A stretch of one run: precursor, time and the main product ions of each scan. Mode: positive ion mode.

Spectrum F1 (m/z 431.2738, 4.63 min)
mass | Abundance
103.0730 | 522
118.0968 | 545
125.1015 | 692
148.1045 | 522
161.1149 | 635
162.1159 | 641
207.0524 | 624
271.1580 | 533
365.2757 | 772
368.9015 | 635
409.1171 | 641
411.0153 | 670
415.0750 | 556
429.2427 | 999

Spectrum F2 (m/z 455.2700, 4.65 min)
mass | Abundance
103.0801 | 271
117.0894 | 165
133.0872 | 184
147.1010 | 275
158.0969 | 327
175.1330 | 157
177.1093 | 194
179.1253 | 180
198.0866 | 205
240.2311 | 154
309.1413 | 173
388.3409 | 156
453.3027 | 206
455.2742 | 999

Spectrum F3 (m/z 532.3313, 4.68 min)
mass | Abundance
103.0766 | 999
117.0928 | 538
147.0988 | 342
148.1048 | 142
158.0909 | 218
161.1133 | 149
167.0967 | 125
177.1115 | 460
191.1338 | 131
192.1346 | 150
418.2351 | 135
432.7549 | 132
480.8747 | 131
530.2839 | 160

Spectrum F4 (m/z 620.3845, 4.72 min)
mass | Abundance
103.0749 | 999
117.0891 | 206
136.0811 | 147
147.0999 | 446
161.1171 | 223
187.1376 | 280
191.1268 | 147
202.0688 | 155
227.1255 | 147
287.9424 | 213
369.2024 | 236
377.2156 | 158
403.2397 | 181
620.3768 | 147

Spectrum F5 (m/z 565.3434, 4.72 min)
mass | Abundance
103.0738 | 166
173.1149 | 112
177.1147 | 144
244.2333 | 101
266.9559 | 122
309.1861 | 103
330.0987 | 112
354.3668 | 104
449.1379 | 99
562.3300 | 176
562.8596 | 142
563.3573 | 237
563.3743 | 260
565.3387 | 999

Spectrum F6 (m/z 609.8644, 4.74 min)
mass | Abundance
103.0756 | 339
131.0690 | 224
177.1119 | 286
226.2018 | 222
377.1934 | 219
428.8457 | 230
450.2416 | 241
452.7831 | 202
505.7432 | 228
549.0086 | 241
581.3383 | 213
607.3809 | 299
607.8920 | 263
609.8661 | 999

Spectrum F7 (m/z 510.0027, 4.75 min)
mass | Abundance
103.0757 | 704
109.1017 | 194
133.0873 | 278
147.0763 | 201
158.0899 | 202
190.0528 | 193
191.1280 | 202
195.1173 | 280
257.8135 | 189
451.4958 | 199
498.4989 | 616
498.9853 | 235
507.3076 | 224
507.4952 | 999

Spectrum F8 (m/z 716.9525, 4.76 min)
mass | Abundance
103.0753 | 999
105.1038 | 697
161.1112 | 668
209.1423 | 783
221.1402 | 956
310.1652 | 668
352.9819 | 748
400.2622 | 704
455.2852 | 683
480.1380 | 762
592.7466 | 675
605.7981 | 920
661.0451 | 819
714.4763 | 841

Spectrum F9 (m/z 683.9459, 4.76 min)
mass | Abundance
88.0475 | 348
97.0603 | 331
103.0774 | 512
117.0912 | 999
205.1452 | 380
257.1381 | 320
327.1953 | 359
355.3036 | 366
356.2376 | 338
413.0807 | 456
424.2078 | 383
589.7407 | 327
592.9119 | 345
626.2851 | 348

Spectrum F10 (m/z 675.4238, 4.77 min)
mass | Abundance
80.1021 | 690
107.0694 | 999
117.0885 | 650
149.1160 | 784
227.1252 | 597
293.0920 | 650
311.9025 | 650
428.8607 | 704
550.1402 | 624
565.4169 | 684
572.8950 | 610
609.8807 | 603
673.4342 | 764
673.9147 | 603

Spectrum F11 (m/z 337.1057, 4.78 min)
mass | Abundance
177.1260 | 144
203.1585 | 120
233.1966 | 130
246.1229 | 107
261.0459 | 110
275.1412 | 224
279.1739 | 136
291.1598 | 146
291.1940 | 123
307.1183 | 114
316.1643 | 114
330.3945 | 110
335.1826 | 107
337.1071 | 999

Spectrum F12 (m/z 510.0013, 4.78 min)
mass | Abundance
85.0663 | 224
87.0455 | 263
103.0744 | 553
117.0894 | 241
162.1128 | 317
213.1122 | 207
319.2096 | 207
328.9299 | 241
340.9234 | 215
484.1125 | 222
484.7999 | 220
498.4942 | 999
507.3031 | 233
507.4868 | 491

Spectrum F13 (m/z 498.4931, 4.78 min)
mass | Abundance
81.0314 | 630
175.1431 | 563
184.1333 | 637
189.0641 | 724
241.0922 | 751
307.1801 | 577
308.6849 | 764
337.6754 | 630
377.0242 | 784
400.7129 | 999
402.9511 | 563
419.2263 | 630
434.7942 | 563
498.4879 | 664

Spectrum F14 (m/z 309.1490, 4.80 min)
mass | Abundance
97.0664 | 858
131.0513 | 598
137.0587 | 732
162.0704 | 999
163.0764 | 563
167.0677 | 809
169.1030 | 556
178.0897 | 738
233.8984 | 844
260.1310 | 619
280.1501 | 668
293.1655 | 717
296.1206 | 675
307.2268 | 907

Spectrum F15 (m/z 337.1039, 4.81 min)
mass | Abundance
96.0881 | 345
151.1461 | 381
267.1223 | 356
273.1931 | 327
277.2092 | 280
287.1575 | 270
294.9161 | 273
312.9264 | 277
318.9687 | 323
330.9197 | 230
335.0577 | 169
335.1537 | 208
335.2150 | 183
337.1017 | 999

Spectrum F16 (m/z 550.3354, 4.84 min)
mass | Abundance
101.0971 | 103
117.0896 | 140
146.1186 | 104
161.1168 | 121
177.1077 | 110
220.1335 | 106
258.1114 | 123
361.0936 | 103
465.0580 | 102
547.3213 | 113
547.3689 | 116
547.8325 | 249
548.3658 | 198
550.3356 | 999

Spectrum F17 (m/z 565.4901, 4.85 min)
mass | Abundance
103.0766 | 39
294.2402 | 999
295.2439 | 135
565.4899 | 733

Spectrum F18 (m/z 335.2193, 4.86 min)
mass | Abundance
125.0232 | 76
175.0287 | 62
217.0750 | 55
239.0263 | 45
247.0907 | 48
262.2567 | 49
282.8662 | 74
294.2399 | 52
313.1763 | 69
319.2217 | 41
323.8693 | 102
333.1657 | 69
333.1983 | 105
335.2184 | 999

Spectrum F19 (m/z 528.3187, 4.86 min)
mass | Abundance
103.0759 | 180
117.0943 | 153
133.0851 | 62
147.1046 | 65
161.1143 | 53
191.1357 | 68
205.1426 | 50
221.1413 | 61
374.6731 | 51
505.2941 | 52
525.3164 | 91
525.8181 | 108
526.3408 | 84
528.3204 | 999

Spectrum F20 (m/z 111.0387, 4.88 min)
mass | Abundance
74.9314 | 99
89.5057 | 327
90.5257 | 999
98.5131 | 922
99.5312 | 706
108.5356 | 555

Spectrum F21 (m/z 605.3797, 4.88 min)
mass | Abundance
103.0763 | 992
117.0892 | 325
131.1131 | 232
133.0848 | 547
147.1027 | 999
161.1156 | 407
177.1160 | 356
178.1152 | 247
191.1313 | 192
231.1608 | 310
235.1555 | 233
380.8887 | 205
603.3371 | 194
603.3876 | 290

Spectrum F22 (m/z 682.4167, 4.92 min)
mass | Abundance
99.0455 | 114
117.0884 | 120
133.0850 | 124
171.1079 | 119
174.1046 | 140
178.1161 | 164
305.1575 | 113
465.4607 | 129
490.3090 | 112
566.7845 | 145
643.0731 | 115
679.3906 | 112
680.4176 | 140
682.4219 | 999

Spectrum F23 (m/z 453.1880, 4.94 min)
mass | Abundance
139.0353 | 106
175.1285 | 107
293.1079 | 120
303.1194 | 85
368.1693 | 99
370.8984 | 110
375.8622 | 142
396.8517 | 110
396.9780 | 112
408.8305 | 118
413.2440 | 96
419.2186 | 117
450.2427 | 125
453.1888 | 999

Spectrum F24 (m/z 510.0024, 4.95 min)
mass | Abundance
127.0829 | 149
129.0938 | 159
145.1266 | 154
187.0875 | 141
251.1819 | 143
324.8217 | 152
325.1073 | 141
382.0175 | 151
483.9770 | 144
498.4904 | 330
507.2961 | 416
507.3217 | 345
507.4975 | 999
507.9979 | 287

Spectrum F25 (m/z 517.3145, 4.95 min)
mass | Abundance
150.9707 | 205
160.0892 | 220
175.0848 | 209
177.1146 | 303
188.9843 | 231
220.1046 | 222
348.2285 | 194
411.8068 | 234
483.7798 | 211
498.9984 | 296
507.4953 | 245
509.9932 | 200
515.2944 | 310
517.3218 | 999

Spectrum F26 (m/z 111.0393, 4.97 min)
mass | Abundance
79.0215 | 845
88.0233 | 999
92.9405 | 669
102.9789 | 177

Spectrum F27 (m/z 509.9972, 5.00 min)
mass | Abundance
103.0732 | 206
259.9440 | 175
299.9212 | 148
373.8136 | 154
415.3217 | 140
428.8475 | 139
439.1819 | 148
454.9398 | 149
480.8109 | 165
490.0052 | 200
498.4884 | 574
507.2713 | 250
507.3013 | 143
507.5005 | 999

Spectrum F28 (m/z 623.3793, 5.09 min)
mass | Abundance
117.0910 | 65
131.0705 | 53
131.1080 | 54
133.0835 | 73
135.0016 | 53
147.1029 | 82
177.1137 | 122
198.0876 | 53
345.1843 | 60
392.3284 | 61
528.2399 | 58
620.8753 | 100
621.4080 | 141
623.3767 | 999

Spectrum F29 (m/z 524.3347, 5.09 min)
mass | Abundance
89.0576 | 448
103.0789 | 301
117.0904 | 292
133.0855 | 999
161.1180 | 401
177.1123 | 320
199.0960 | 227
225.1501 | 198
235.1523 | 325
249.1717 | 301
297.1301 | 198
396.6506 | 215
418.2450 | 194
498.4896 | 238

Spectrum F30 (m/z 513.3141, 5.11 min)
mass | Abundance
103.0762 | 273
117.0907 | 76
131.1031 | 77
151.0863 | 82
177.1125 | 114
231.1398 | 204
238.1557 | 86
275.6993 | 78
282.1715 | 74
485.7927 | 79
505.6769 | 73
510.8113 | 102
511.3121 | 88
513.3131 | 999

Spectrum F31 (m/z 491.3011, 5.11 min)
mass | Abundance
117.0940 | 139
127.0755 | 123
131.1077 | 166
161.1158 | 147
177.1135 | 239
247.7965 | 131
254.2499 | 153
267.1668 | 127
309.1694 | 136
329.1988 | 143
391.2321 | 123
418.2655 | 119
488.2924 | 254
491.3003 | 999

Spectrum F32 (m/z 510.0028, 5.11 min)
mass | Abundance
102.0676 | 219
103.0758 | 537
117.0884 | 371
133.0866 | 180
161.1175 | 424
189.0967 | 242
231.1395 | 241
267.1740 | 207
292.2051 | 178
351.9687 | 170
453.9431 | 201
498.4949 | 999
507.5000 | 890
508.0075 | 235

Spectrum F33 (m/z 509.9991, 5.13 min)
mass | Abundance
103.0763 | 999
131.1049 | 400
175.1102 | 305
191.1293 | 312
204.1211 | 243
284.8562 | 305
369.1830 | 245
371.2235 | 312
417.7554 | 259
447.7690 | 257
453.9513 | 268
498.4874 | 289
507.4976 | 655
508.4911 | 338

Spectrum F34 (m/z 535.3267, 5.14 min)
mass | Abundance
115.9597 | 300
131.1087 | 293
195.0858 | 251
216.1348 | 264
245.0682 | 293
253.1370 | 274
257.1180 | 269
291.1240 | 251
400.4038 | 329
420.2510 | 274
532.3711 | 305
532.8521 | 308
533.2023 | 342
533.3730 | 999

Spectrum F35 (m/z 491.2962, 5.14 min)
mass | Abundance
107.0939 | 617
117.0895 | 771
275.1646 | 554
288.9203 | 559
289.1446 | 674
334.1774 | 622
344.8345 | 571
363.0276 | 559
431.0463 | 742
441.1902 | 691
445.2306 | 559
453.2608 | 577
474.9184 | 582
489.2712 | 999

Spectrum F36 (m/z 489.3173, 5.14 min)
mass | Abundance
103.0777 | 999
125.1087 | 462
133.0681 | 511
149.1191 | 409
191.1254 | 550
216.1383 | 458
253.1611 | 405
295.1144 | 444
314.8361 | 444
368.8720 | 528
401.2594 | 471
434.3069 | 528
450.5327 | 515
451.0085 | 409

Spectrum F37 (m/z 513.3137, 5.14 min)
mass | Abundance
103.0775 | 276
143.1113 | 315
173.0476 | 284
299.9087 | 254
300.8987 | 376
321.0939 | 254
325.1780 | 265
390.2044 | 265
399.3482 | 281
452.9897 | 350
494.3243 | 273
496.9792 | 268
507.4922 | 257
513.3079 | 999

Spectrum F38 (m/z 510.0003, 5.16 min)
mass | Abundance
103.0744 | 237
133.0883 | 409
161.1091 | 306
257.9189 | 230
265.0917 | 247
299.9053 | 273
322.8835 | 301
417.4903 | 247
431.5141 | 308
444.2914 | 273
450.2184 | 287
453.2063 | 251
460.1480 | 369
507.5008 | 999

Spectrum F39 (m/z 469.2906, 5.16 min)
mass | Abundance
128.0825 | 323
133.0867 | 984
139.1253 | 341
147.0987 | 316
160.1008 | 371
240.0427 | 341
257.0826 | 375
308.1099 | 309
326.9282 | 338
362.3661 | 320
385.6938 | 444
451.3437 | 448
466.2743 | 419
469.2912 | 999

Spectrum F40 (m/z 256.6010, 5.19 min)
mass | Abundance
107.0865 | 301
119.0879 | 266
135.0805 | 498
147.0380 | 246
149.0143 | 257
169.0532 | 476
178.0531 | 217
185.0071 | 308
222.1238 | 219
223.1444 | 281
227.0858 | 277
236.0890 | 383
245.0941 | 479
254.1029 | 999

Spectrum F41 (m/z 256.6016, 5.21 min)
mass | Abundance
110.9761 | 216
151.1435 | 227
169.0538 | 201
178.0609 | 242
181.9733 | 195
218.1233 | 205
227.0520 | 244
236.0886 | 409
237.0497 | 188
238.0824 | 334
247.0821 | 205
251.0681 | 233
254.1046 | 999
255.1001 | 195

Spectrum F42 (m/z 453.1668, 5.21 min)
mass | Abundance
117.0972 | 76
133.0830 | 85
165.1073 | 90
180.1045 | 82
183.0771 | 97
193.7730 | 74
202.1049 | 89
253.8536 | 85
311.2034 | 72
359.8682 | 75
408.1389 | 72
429.3288 | 80
443.0520 | 78
453.1663 | 999

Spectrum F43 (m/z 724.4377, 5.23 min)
mass | Abundance
104.0849 | 184
113.0601 | 207
177.1133 | 306
297.2007 | 186
377.7554 | 269
381.2388 | 211
434.2988 | 243
437.1963 | 999
438.1903 | 197
562.7840 | 199
575.7504 | 241
605.2009 | 247
615.6755 | 205
722.3970 | 205

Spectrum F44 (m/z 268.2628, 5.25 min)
mass | Abundance
109.0997 | 13
185.0678 | 48
193.1668 | 84
212.9143 | 45
227.1100 | 53
229.9157 | 65
232.9310 | 46
248.1201 | 72
248.9430 | 57
250.1409 | 79
259.1421 | 76
268.2632 | 999

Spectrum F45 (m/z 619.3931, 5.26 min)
mass | Abundance
89.0595 | 559
103.0760 | 685
117.0906 | 711
133.0854 | 999
145.0824 | 314
147.1002 | 450
161.1508 | 353
177.1125 | 342
217.0784 | 296
235.1506 | 420
255.1076 | 317
435.2479 | 299
539.9070 | 301
617.3682 | 386

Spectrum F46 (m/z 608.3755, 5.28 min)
mass | Abundance
103.0766 | 49
133.0920 | 67
147.1014 | 52
165.1014 | 31
177.1105 | 51
197.0838 | 32
457.5462 | 32
506.3060 | 34
586.9469 | 32
605.3755 | 90
605.8900 | 92
606.4014 | 101
606.8492 | 49
608.3742 | 999

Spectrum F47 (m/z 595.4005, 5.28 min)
mass | Abundance
89.0602 | 402
103.0755 | 623
117.0899 | 896
127.0766 | 646
133.0881 | 999
147.0997 | 614
161.1152 | 422
177.1100 | 422
206.1363 | 310
253.1645 | 474
391.8543 | 350
397.2718 | 310
593.2893 | 488
593.3766 | 528

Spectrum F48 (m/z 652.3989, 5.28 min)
mass | Abundance
103.0763 | 197
167.0723 | 95
177.1159 | 101
196.0982 | 87
377.2149 | 107
414.9944 | 83
458.8297 | 100
494.9865 | 84
649.3546 | 98
649.3976 | 151
649.9354 | 218
650.3568 | 85
650.4268 | 144
652.4011 | 999

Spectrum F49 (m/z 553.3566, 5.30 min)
mass | Abundance
117.0939 | 999
129.0901 | 561
133.0869 | 733
148.1003 | 359
161.0588 | 404
161.1163 | 699
162.1232 | 367
274.1700 | 419
294.2149 | 389
325.1573 | 411
343.2043 | 393
449.7564 | 505
493.1981 | 374
551.3063 | 954

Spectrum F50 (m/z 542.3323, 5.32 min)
mass | Abundance
103.0955 | 93
117.0906 | 205
133.0855 | 126
147.0977 | 97
187.1115 | 94
231.1511 | 107
246.9605 | 112
473.3963 | 110
505.2868 | 111
519.0037 | 94
539.3284 | 99
539.8264 | 220
540.3436 | 144
542.3347 | 999

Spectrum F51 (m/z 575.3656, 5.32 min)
mass | Abundance
103.0731 | 999
117.0901 | 545
133.0841 | 461
147.1001 | 539
161.1115 | 500
162.0345 | 341
177.1159 | 374
191.1278 | 539
215.1276 | 320
317.1785 | 317
428.8393 | 294
491.2949 | 294
493.3064 | 284
573.3328 | 472

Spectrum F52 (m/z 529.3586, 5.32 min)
mass | Abundance
83.0492 | 242
87.0436 | 334
103.0749 | 999
131.1018 | 216
229.0938 | 220
234.0752 | 309
250.1774 | 216
280.1816 | 220
280.9263 | 227
454.2689 | 227
475.3073 | 339
516.5057 | 224
527.3268 | 229
529.3598 | 207

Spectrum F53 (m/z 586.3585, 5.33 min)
mass | Abundance
89.0636 | 125
103.0733 | 178
103.1251 | 111
117.0900 | 197
133.0864 | 202
147.1010 | 333
252.9090 | 110
274.1797 | 96
359.2242 | 102
386.2513 | 97
398.1470 | 97
583.8782 | 175
584.3751 | 102
586.3571 | 999

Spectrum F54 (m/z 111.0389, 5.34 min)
mass | Abundance
97.0277 | 520
99.0124 | 999
100.0318 | 497

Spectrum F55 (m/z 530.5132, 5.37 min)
mass | Abundance
89.0583 | 469
103.0781 | 999
133.0894 | 585
147.1035 | 844
191.1266 | 536
311.2114 | 328
343.1834 | 397
371.2412 | 337
422.5009 | 359
437.5008 | 350
507.5004 | 924
510.8509 | 273
518.8130 | 359
519.0094 | 403

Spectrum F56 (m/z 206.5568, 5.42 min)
mass | Abundance
105.0337 | 999
106.0385 | 148
107.0469 | 47
160.9947 | 62
195.0462 | 85
197.0106 | 179

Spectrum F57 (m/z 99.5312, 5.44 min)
mass | Abundance
88.0235 | 999

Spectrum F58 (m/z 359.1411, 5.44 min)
mass | Abundance
121.1450 | 86
149.0533 | 75
154.9350 | 76
172.9505 | 75
190.9551 | 411
208.9704 | 113
217.9007 | 93
256.2589 | 68
285.8389 | 63
293.1161 | 77
305.1133 | 63
323.1239 | 106
341.1321 | 837
359.1427 | 999

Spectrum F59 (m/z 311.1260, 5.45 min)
mass | Abundance
142.9352 | 999
160.9507 | 263
207.1122 | 345
231.9301 | 195
245.0667 | 204
245.1068 | 206
259.1988 | 215
268.2605 | 176
276.9082 | 190
277.9695 | 206
294.2167 | 190
304.1819 | 274
308.9919 | 176
309.1398 | 174

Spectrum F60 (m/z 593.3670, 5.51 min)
mass | Abundance
103.0770 | 195
147.1017 | 89
161.1166 | 157
175.1320 | 99
177.1180 | 78
297.1769 | 61
360.1628 | 60
418.9867 | 69
569.6863 | 61
590.8521 | 104
590.9065 | 77
591.3624 | 124
591.4004 | 102
593.3674 | 999

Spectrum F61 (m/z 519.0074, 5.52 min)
mass | Abundance
117.0909 | 866
321.9177 | 355
377.2031 | 347
380.6519 | 382
387.9297 | 351
473.7022 | 429
498.5013 | 640
499.0027 | 355
507.4926 | 589
507.9986 | 453
510.0078 | 418
516.4894 | 390
517.3188 | 999
517.3607 | 480

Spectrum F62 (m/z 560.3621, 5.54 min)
mass | Abundance
103.0744 | 999
117.0918 | 410
133.0858 | 353
147.0975 | 308
184.0822 | 180
218.0695 | 176
265.1405 | 164
279.1752 | 227
331.2694 | 160
347.1690 | 184
478.3422 | 199
509.7400 | 168
511.3575 | 164
522.2951 | 192

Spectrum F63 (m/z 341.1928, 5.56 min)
mass | Abundance
189.0465 | 79
190.9563 | 83
215.1295 | 72
219.0608 | 110
245.0707 | 89
275.8513 | 100
282.8905 | 97
286.9795 | 80
296.8966 | 76
301.0945 | 161
305.2935 | 125
311.1233 | 76
313.1679 | 115
341.1936 | 999

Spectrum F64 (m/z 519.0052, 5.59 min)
mass | Abundance
103.0810 | 358
117.0891 | 999
133.0866 | 462
147.1083 | 279
177.1147 | 324
184.0710 | 775
218.0985 | 279
247.9310 | 304
268.1369 | 279
386.4757 | 281
498.4795 | 324
507.4985 | 951
516.6261 | 290
517.3105 | 734

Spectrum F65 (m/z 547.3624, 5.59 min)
mass | Abundance
103.0767 | 651
113.9610 | 362
117.0883 | 376
133.0763 | 444
249.1452 | 358
253.1612 | 348
435.2433 | 386
442.4448 | 379
464.6925 | 369
467.8417 | 362
483.2069 | 344
525.3204 | 369
545.3459 | 799
547.3549 | 999

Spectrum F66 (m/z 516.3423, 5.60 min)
mass | Abundance
99.0818 | 481
103.0755 | 478
133.0920 | 456
145.0849 | 362
149.1151 | 384
161.1147 | 576
177.1116 | 481
184.0752 | 398
188.9858 | 373
265.0746 | 366
433.6984 | 409
468.3448 | 445
469.7751 | 373
498.4977 | 999

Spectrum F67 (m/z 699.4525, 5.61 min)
mass | Abundance
87.0799 | 606
103.0753 | 999
145.1036 | 410
147.1146 | 337
148.1213 | 328
165.1130 | 367
205.1352 | 403
231.1404 | 383
348.1340 | 331
398.1492 | 380
480.3258 | 449
518.4828 | 393
659.7009 | 350
697.3856 | 334

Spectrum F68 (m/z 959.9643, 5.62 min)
mass | Abundance
97.0643 | 182
205.1239 | 173
371.2266 | 190
415.3003 | 233
452.0469 | 180
519.2834 | 171
569.2829 | 212
571.8259 | 178
598.4297 | 235
619.6788 | 197
649.9458 | 304
765.9802 | 182
849.1208 | 227
959.9644 | 999

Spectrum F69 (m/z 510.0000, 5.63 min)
mass | Abundance
132.1085 | 439
133.0856 | 888
161.1162 | 560
189.1098 | 550
303.1392 | 449
313.1158 | 545
321.9211 | 454
329.8792 | 473
410.8414 | 463
467.2873 | 536
477.5289 | 579
498.4930 | 951
507.4980 | 999
508.2878 | 642

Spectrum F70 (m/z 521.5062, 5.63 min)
mass | Abundance
105.0889 | 190
317.9412 | 188
320.9184 | 188
393.1899 | 311
396.8517 | 214
430.8346 | 182
437.7621 | 236
451.9487 | 303
462.3246 | 188
486.4273 | 212
498.5019 | 318
507.4994 | 999
519.3255 | 590
519.3665 | 311

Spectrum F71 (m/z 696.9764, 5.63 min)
mass | Abundance
117.0922 | 999
123.0378 | 378
133.0848 | 307
165.1259 | 317
191.1326 | 403
207.1396 | 410
211.0948 | 320
420.2322 | 340
428.8366 | 577
438.2859 | 420
450.9409 | 310
568.0837 | 468
568.8516 | 333
695.4233 | 522

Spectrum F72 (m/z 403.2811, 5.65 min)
mass | Abundance
93.0771 | 840
197.0557 | 765
214.1313 | 598
304.8214 | 704
346.9090 | 673
348.1706 | 825
351.6998 | 734
383.1862 | 658
385.2845 | 590
386.2660 | 757
396.3537 | 749
400.0135 | 673
400.9962 | 560
401.2618 | 999

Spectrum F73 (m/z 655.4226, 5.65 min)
mass | Abundance
85.0642 | 426
117.0913 | 730
131.1068 | 496
147.1035 | 450
161.1200 | 975
209.1495 | 398
227.1237 | 548
236.1639 | 374
237.1386 | 398
409.1838 | 500
505.4539 | 374
545.1330 | 461
652.4278 | 975
653.4256 | 999

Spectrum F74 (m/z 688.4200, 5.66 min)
mass | Abundance
103.0773 | 278
117.0911 | 120
149.0941 | 110
191.1299 | 125
227.0614 | 128
340.9962 | 111
361.3622 | 109
561.3132 | 113
600.3466 | 137
679.2625 | 133
685.4008 | 128
685.9502 | 118
686.4556 | 123
688.4279 | 999

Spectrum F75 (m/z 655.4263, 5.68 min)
mass | Abundance
103.0763 | 850
117.0931 | 999
131.1050 | 888
161.1151 | 772
287.1713 | 454
297.1782 | 541
317.9583 | 471
392.3397 | 503
395.2504 | 450
447.2512 | 479
499.6083 | 462
640.8360 | 454
652.3989 | 516
653.3610 | 991

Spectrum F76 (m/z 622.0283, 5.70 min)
mass | Abundance
103.0748 | 172
117.0916 | 106
161.1160 | 137
227.1220 | 102
237.1663 | 108
326.3828 | 101
390.0020 | 98
521.2977 | 115
540.0063 | 100
596.3652 | 107
619.3444 | 153
619.3882 | 141
619.9084 | 425
622.0258 | 999

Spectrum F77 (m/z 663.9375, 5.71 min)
mass | Abundance
141.0977 | 558
171.1133 | 611
191.1260 | 852
218.1247 | 770
281.1169 | 570
349.1330 | 623
445.2251 | 617
447.2593 | 999
451.2320 | 535
526.9642 | 670
558.9214 | 711
564.2401 | 611
603.3568 | 729
662.3510 | 729

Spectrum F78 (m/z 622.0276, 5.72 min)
mass | Abundance
89.0601 | 166
117.0890 | 163
133.0854 | 254
161.1269 | 161
271.1299 | 170
329.6669 | 198
361.2170 | 172
373.9541 | 154
453.8847 | 172
486.1349 | 179
535.9021 | 164
619.3791 | 435
620.4036 | 179
622.0320 | 999

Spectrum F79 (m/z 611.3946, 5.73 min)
mass | Abundance
103.0743 | 552
104.1107 | 420
117.0905 | 999
147.0838 | 369
152.0654 | 498
199.1129 | 400
206.1092 | 508
211.1216 | 410
298.1327 | 396
331.9081 | 444
364.8929 | 383
421.8726 | 474
423.2346 | 372
436.8865 | 413

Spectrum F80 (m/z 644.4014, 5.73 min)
mass | Abundance
157.0846 | 116
161.0968 | 104
275.1306 | 122
301.0242 | 106
397.3129 | 154
409.3043 | 108
478.4567 | 104
511.5225 | 137
568.9495 | 113
581.6307 | 147
604.3666 | 104
641.9214 | 110
642.4160 | 161
644.4041 | 999

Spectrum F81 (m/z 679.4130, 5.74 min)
mass | Abundance
189.1248 | 46
247.1268 | 31
265.1140 | 36
273.0648 | 32
357.1826 | 37
433.4287 | 50
491.3141 | 181
492.3249 | 61
508.0556 | 36
568.7584 | 58
637.3785 | 55
657.3182 | 34
677.3608 | 51
679.4175 | 999

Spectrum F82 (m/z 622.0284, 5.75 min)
mass | Abundance
117.0898 | 374
179.1052 | 222
227.1300 | 235
236.1817 | 253
249.1093 | 334
333.2216 | 260
351.1265 | 246
356.8000 | 229
379.2102 | 219
381.8489 | 260
505.2883 | 224
544.2905 | 213
619.3156 | 311
622.0350 | 999

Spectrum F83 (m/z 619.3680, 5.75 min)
mass | Abundance
98.0370 | 529
191.1085 | 437
235.1281 | 424
247.1110 | 453
269.1633 | 399
362.2450 | 382
408.2215 | 403
437.0570 | 428
464.3230 | 592
573.6886 | 416
599.3862 | 441
617.3159 | 684
617.3623 | 617
619.3641 | 999

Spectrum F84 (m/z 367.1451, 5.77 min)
mass | Abundance
223.1360 | 149
225.1473 | 118
241.1434 | 146
261.1754 | 266
262.1759 | 116
269.1793 | 181
277.1673 | 107
279.1855 | 116
287.1909 | 500
288.1897 | 159
305.1992 | 163
320.2947 | 151
365.1345 | 135
367.1464 | 999

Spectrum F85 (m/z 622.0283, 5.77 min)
mass | Abundance
117.0964 | 132
131.1042 | 297
175.1312 | 179
191.9596 | 186
207.1338 | 182
310.1752 | 238
332.8939 | 134
393.9756 | 244
413.2148 | 150
430.2530 | 153
488.3419 | 167
522.3887 | 178
620.3426 | 146
622.0253 | 999

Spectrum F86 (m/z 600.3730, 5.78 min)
mass | Abundance
103.0747 | 148
189.1425 | 148
244.9062 | 196
272.8866 | 161
277.1747 | 148
287.1536 | 158
287.1913 | 159
352.8757 | 162
554.2563 | 165
563.3846 | 188
597.3249 | 187
597.9084 | 161
598.3908 | 174
600.3763 | 999

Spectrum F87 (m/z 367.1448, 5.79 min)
mass | Abundance
223.1334 | 120
225.1528 | 175
241.1472 | 159
243.1651 | 230
255.1234 | 79
261.1756 | 222
262.1763 | 130
279.1824 | 215
287.1919 | 311
288.1988 | 143
305.1978 | 238
323.2190 | 143
349.1361 | 107
367.1440 | 999

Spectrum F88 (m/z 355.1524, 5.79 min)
mass | Abundance
147.1151 | 64
193.1235 | 53
205.0181 | 56
225.8530 | 81
263.0702 | 53
311.1631 | 53
314.2741 | 50
326.1725 | 61
335.1893 | 78
336.1587 | 58
349.3143 | 68
353.1748 | 40
353.2633 | 58
355.1515 | 999

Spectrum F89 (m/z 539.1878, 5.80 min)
mass | Abundance
169.1243 | 86
175.1425 | 67
199.1472 | 86
213.1139 | 70
228.0726 | 72
232.1313 | 76
345.1814 | 78
346.9732 | 67
363.2184 | 67
368.2237 | 84
507.5117 | 102
508.5151 | 74
537.3362 | 127
539.1918 | 999

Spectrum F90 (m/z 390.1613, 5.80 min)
mass | Abundance
241.1485 | 273
243.1642 | 197
287.1898 | 305
295.1872 | 151
296.3017 | 139
305.1958 | 185
308.1979 | 159
312.1335 | 136
349.1420 | 261
367.1460 | 999
368.1446 | 184
370.1497 | 199
376.1504 | 291
385.1581 | 538

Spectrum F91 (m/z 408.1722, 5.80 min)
mass | Abundance
143.0341 | 186
241.9456 | 188
251.1499 | 200
259.1600 | 273
261.1771 | 338
280.1885 | 342
287.1899 | 459
291.1547 | 181
303.1604 | 221
321.8939 | 184
334.8530 | 330
367.1425 | 828
381.1967 | 184
385.1598 | 999

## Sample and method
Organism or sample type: Homo sapiens
Acquired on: maXis
Study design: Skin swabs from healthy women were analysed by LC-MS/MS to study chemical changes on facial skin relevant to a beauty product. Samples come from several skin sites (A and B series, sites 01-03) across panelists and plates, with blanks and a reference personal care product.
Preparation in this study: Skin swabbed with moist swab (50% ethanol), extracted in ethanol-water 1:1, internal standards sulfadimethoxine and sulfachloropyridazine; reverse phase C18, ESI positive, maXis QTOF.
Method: C18 reverse phase, ESI positive, maXis
Extract: ethanol-water 1:1
Clinical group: healthy
Material: facial skin swab
Data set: Shiseido skin samples
